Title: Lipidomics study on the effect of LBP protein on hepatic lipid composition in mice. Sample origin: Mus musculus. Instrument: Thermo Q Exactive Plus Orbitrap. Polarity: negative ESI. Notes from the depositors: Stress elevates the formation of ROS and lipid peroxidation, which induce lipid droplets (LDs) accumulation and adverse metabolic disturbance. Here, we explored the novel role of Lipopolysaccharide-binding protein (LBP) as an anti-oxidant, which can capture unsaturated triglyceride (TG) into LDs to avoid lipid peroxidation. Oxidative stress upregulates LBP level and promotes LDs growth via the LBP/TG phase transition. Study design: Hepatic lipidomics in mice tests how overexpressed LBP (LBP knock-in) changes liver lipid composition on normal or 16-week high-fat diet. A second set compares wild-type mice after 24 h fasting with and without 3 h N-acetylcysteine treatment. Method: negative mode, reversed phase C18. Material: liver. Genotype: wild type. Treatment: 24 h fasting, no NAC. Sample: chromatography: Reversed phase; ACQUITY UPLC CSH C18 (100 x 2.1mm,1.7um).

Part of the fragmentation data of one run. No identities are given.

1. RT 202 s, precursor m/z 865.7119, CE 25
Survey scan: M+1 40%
Ion m/z  Relative intensity
857.9017  0.325
645.8143  0.314
640.5416  0.274
616.2476  0.298
548.2677  0.493
372.2575  0.269
362.0861  0.283
323.2425  0.516
301.2240  1.000
279.2307  0.476
173.9260  0.299

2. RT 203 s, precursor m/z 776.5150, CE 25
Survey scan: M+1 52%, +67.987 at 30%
Ion m/z  Relative intensity
776.5139  1.000
751.1592  0.020
708.4885  0.129
495.1685  0.025
316.2250  0.016
281.2491  0.028
183.1082  0.015
147.1602  0.015

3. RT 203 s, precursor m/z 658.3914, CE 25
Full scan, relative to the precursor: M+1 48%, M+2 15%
Ion m/z  Relative intensity
393.1380  0.036
379.1580  1.000
375.1280  0.024
361.1476  0.012
335.1673  0.014
116.9275  0.105
115.9197  0.043
99.9247  0.075

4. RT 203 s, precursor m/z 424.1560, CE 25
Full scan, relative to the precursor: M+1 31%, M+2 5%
Ion m/z  Relative intensity
393.1412  0.031
380.1764  0.073
379.1585  1.000
375.1272  0.027
336.1859  0.039
335.1652  0.020
301.2258  0.044
161.8932  0.022
144.9225  0.330
116.9277  0.169
115.9198  0.892
110.9440  0.024
100.9327  0.107
99.9248  0.800

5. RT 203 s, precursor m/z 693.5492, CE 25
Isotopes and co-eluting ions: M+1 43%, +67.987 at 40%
Ion m/z  Relative intensity
693.5497  0.615
647.6184  0.043
455.3211  0.012
282.2526  0.047
281.2487  1.000
256.2349  0.037
255.2330  0.861
228.9846  0.012
77.0604  0.019

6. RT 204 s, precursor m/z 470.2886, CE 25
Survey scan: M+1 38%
Ion m/z  Relative intensity
470.2884  0.054
425.1625  0.071
402.3016  1.000
402.2503  0.014
381.1747  0.073
277.8694  0.014
266.2457  0.015
254.2489  0.021
164.0710  0.133
147.0443  0.016
136.0090  0.014
110.9367  0.014
103.9191  0.032
87.9245  0.013

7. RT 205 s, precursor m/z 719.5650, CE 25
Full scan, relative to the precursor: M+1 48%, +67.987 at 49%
Ion m/z  Relative intensity
719.5649  0.325
307.2650  0.051
282.2514  0.047
281.2483  1.000
255.2336  0.040
79.9514  0.013

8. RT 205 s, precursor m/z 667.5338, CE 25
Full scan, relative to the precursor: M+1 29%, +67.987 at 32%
Ion m/z  Relative intensity
667.5335  0.369
621.5997  0.028
464.3102  0.012
429.3022  0.017
394.0474  0.010
301.2248  0.015
279.2337  0.021
256.2379  0.043
255.2327  1.000
228.7516  0.012
110.9320  0.011

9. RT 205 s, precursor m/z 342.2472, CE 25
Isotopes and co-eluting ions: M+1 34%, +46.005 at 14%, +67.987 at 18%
Ion m/z  Relative intensity
319.8613  0.584
312.2548  0.702
301.2063  0.639
285.3004  0.444
145.8245  0.440
139.8195  0.431
113.0504  0.431
99.9248  1.000
94.9182  0.423
75.0075  0.570

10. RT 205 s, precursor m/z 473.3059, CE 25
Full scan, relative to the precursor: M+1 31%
Ion m/z  Relative intensity
473.3034  1.000
301.2332  0.021
239.0858  0.018
217.0531  0.059
193.9932  0.015

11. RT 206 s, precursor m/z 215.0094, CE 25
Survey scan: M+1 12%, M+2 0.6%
Ion m/z  Relative intensity
215.1278  0.010
215.0581  0.009
215.0481  0.006
215.0092  1.000

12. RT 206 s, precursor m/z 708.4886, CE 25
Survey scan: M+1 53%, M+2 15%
Ion m/z  Relative intensity
708.4879  1.000
592.5205  0.006
448.2638  0.006
429.1727  0.025
379.1586  0.037
325.7834  0.006
301.2117  0.009
226.7730  0.009
226.7504  0.010
177.1182  0.010
151.9617  0.005
116.9272  0.010
115.9194  0.008
110.9376  0.006

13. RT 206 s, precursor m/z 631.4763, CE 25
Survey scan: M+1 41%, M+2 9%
Ion m/z  Relative intensity
495.3287  0.811
228.7916  1.000
168.0510  0.595
144.9049  0.540
108.0657  0.504
89.0038  0.997

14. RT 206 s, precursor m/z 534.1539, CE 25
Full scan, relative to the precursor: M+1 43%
Ion m/z  Relative intensity
466.3302  1.000
466.1652  0.968
422.1790  0.419
324.0675  0.324
309.2806  0.246
297.8438  0.114
231.9323  0.163
197.7922  0.108
187.9415  0.160
175.9407  0.147
116.9273  0.108
112.9849  0.140
101.9631  0.121

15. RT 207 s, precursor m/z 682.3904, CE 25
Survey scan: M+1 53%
Ion m/z  Relative intensity
682.3997  0.113
403.1584  0.495
379.1580  1.000
334.6723  0.077
328.7564  0.074
255.2324  0.084
242.9421  0.079
174.9558  0.094
116.9274  0.234
115.9194  0.143
108.8941  0.073
99.9244  0.244

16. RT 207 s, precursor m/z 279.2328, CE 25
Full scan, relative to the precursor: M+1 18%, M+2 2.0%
Ion m/z  Relative intensity
279.3059  0.008
279.2327  1.000
279.1747  0.006
279.1614  0.008

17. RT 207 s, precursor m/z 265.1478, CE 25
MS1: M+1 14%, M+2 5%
Ion m/z  Relative intensity
265.1476  1.000
96.9589  0.059

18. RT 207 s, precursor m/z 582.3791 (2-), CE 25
Ion m/z  Relative intensity
701.7418  0.027
627.8785  0.028
582.3773  0.027
536.5036  0.087
536.2240  0.035
522.3561  1.000
522.2659  0.043
378.9182  0.050
310.9307  0.111
297.2793  0.528
242.9430  0.197
224.0692  0.047
174.9556  0.115
110.9414  0.033

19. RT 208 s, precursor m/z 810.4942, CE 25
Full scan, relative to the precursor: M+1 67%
Ion m/z  Relative intensity
810.4955  1.000
375.2168  0.225
301.2249  0.264
283.2640  0.216
255.2323  0.531
174.9557  0.252
90.0132  0.152

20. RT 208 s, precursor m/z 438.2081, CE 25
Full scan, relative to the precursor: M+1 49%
Ion m/z  Relative intensity
438.2083  1.000
402.3027  0.285
381.4355  0.117
292.7388  0.108
191.9534  0.095
159.8935  0.408
155.9510  0.392
115.9201  0.124
99.9247  0.141

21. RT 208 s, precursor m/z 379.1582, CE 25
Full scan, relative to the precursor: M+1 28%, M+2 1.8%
Ion m/z  Relative intensity
379.1580  1.000
375.1272  0.041
367.1568  0.018
361.1485  0.025
335.1681  0.038
322.0869  0.010
317.1599  0.017
242.9425  0.010
227.1772  0.009
174.9557  0.056
116.9275  0.275
115.9196  0.096
100.9325  0.032
99.9247  0.199

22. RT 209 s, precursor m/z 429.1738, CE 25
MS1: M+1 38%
Ion m/z  Relative intensity
429.1733  1.000
425.1426  0.116
423.0385  0.045
411.1638  0.115
371.1552  0.066
301.2113  0.061
255.2317  0.057
220.9908  0.048
116.9276  0.445
115.9196  0.926
100.9326  0.109
99.9247  0.848
99.0075  0.075
83.0496  0.054

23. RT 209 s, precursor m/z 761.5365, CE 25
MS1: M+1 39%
Ion m/z  Relative intensity
693.5501  0.975
693.4290  0.106
664.2455  0.062
306.1893  0.046
301.2390  0.107
301.2057  0.113
299.1878  0.054
282.2516  0.085
281.2483  1.000
255.2322  0.655
174.9554  0.075
87.8983  0.048

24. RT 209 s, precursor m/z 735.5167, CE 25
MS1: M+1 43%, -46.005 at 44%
Ion m/z  Relative intensity
735.5099  0.785
667.5323  0.746
567.0446  0.064
402.9209  0.060
301.2157  0.117
294.9090  0.074
284.9615  0.064
255.2327  1.000
247.8434  0.052

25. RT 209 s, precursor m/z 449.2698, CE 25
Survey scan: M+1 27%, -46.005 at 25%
Ion m/z  Relative intensity
444.0561  0.112
403.2635  1.000
381.3210  0.559
381.1604  0.365
303.2344  0.158
301.2236  0.140
235.9117  0.129
193.0538  0.264
168.0604  0.129
168.0450  0.163
118.8987  0.162

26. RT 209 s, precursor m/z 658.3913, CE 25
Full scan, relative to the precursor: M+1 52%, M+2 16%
Ion m/z  Relative intensity
393.1376  0.034
379.1580  1.000
375.1279  0.021
361.1468  0.011
335.1676  0.015
116.9275  0.099
115.9198  0.045
99.9247  0.073

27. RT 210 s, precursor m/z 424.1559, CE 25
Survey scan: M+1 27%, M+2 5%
Ion m/z  Relative intensity
411.1468  0.016
393.1380  0.044
380.1771  0.021
379.2390  0.021
379.1580  1.000
375.1259  0.037
361.1465  0.020
228.9491  0.033
191.1024  0.015
144.9225  0.335
116.9275  0.180
115.9196  0.855
100.9325  0.059
99.9246  0.750

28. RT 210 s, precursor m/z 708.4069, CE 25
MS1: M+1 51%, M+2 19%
Ion m/z  Relative intensity
429.1741  0.519
425.1407  0.047
411.1623  0.061
393.1341  0.034
379.1581  1.000
301.2168  0.073
226.1072  0.026
185.1616  0.027
174.9748  0.023
116.9274  0.167
115.9197  0.261
99.9249  0.253

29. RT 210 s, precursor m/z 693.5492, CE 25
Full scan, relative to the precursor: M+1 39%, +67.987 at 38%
Ion m/z  Relative intensity
693.5500  0.583
647.6125  0.152
427.1523  0.049
413.1726  0.073
412.1701  0.056
396.1511  0.060
395.1526  0.063
363.1569  0.065
362.1543  0.043
301.2312  0.062
281.2485  1.000
255.2326  0.738
226.8333  0.096
99.9247  0.077

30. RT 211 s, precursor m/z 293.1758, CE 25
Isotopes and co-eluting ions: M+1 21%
Ion m/z  Relative intensity
293.1777  0.559
249.1863  0.032
236.1049  1.000
221.1541  0.670
220.1465  0.176
207.1385  0.016
193.1594  0.068
96.9588  0.016
